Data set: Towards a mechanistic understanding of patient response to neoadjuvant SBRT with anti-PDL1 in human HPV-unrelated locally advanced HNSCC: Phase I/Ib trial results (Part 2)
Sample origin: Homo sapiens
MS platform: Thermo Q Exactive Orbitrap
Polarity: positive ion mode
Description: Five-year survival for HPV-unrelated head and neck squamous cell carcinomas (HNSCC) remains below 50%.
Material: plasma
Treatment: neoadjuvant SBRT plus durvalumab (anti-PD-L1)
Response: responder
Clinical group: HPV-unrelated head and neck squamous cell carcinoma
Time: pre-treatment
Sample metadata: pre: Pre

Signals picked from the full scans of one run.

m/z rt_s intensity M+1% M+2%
280.263 135 8.3e4 - -
106.957 135 4.4e4 - -
144.931 135 2.8e4 - -
145.127 135 2.0e4 - -
320.255 135 2.0e4 - -
145.040 135 1.6e4 - -
147.030 135 1.6e4 - -
221.870 135 1.4e4 - -
354.284 135 1.2e4 - -
820.490 135 3.4e4 62 57
144.837 135 2.7e4 - -
430.376 135 2.5e4 - -
805.554 135 1.2e4 - -
186.008 136 3.7e4 - -
252.909 136 1.3e4 - -
254.907 136 1.1e4 - -
844.489 136 1.3e4 - -
171.943 137 1.0e5 - -
173.941 137 4.7e4 - -
296.258 137 3.5e4 - -
133.960 137 2.9e4 - -
318.240 137 1.6e4 - -
766.572 137 1.5e4 - -
145.035 137 1.5e4 - -
637.319 138 4.5e5 33 -
632.364 138 2.5e5 33 -
80.948 138 8.5e4 - -
90.977 138 6.6e4 - -
145.033 138 3.4e4 - -
144.933 138 2.9e4 - -
131.956 138 2.0e4 - -
144.936 138 2.0e4 - -
86.096 138 1.4e4 - -
123.964 138 4.7e4 - -
148.987 138 3.5e4 - -
868.489 138 1.2e4 - -
145.040 139 1.8e4 - -
104.107 140 2.0e4 - -
107.967 140 8.1e3 - -
226.951 140 1.2e4 - -
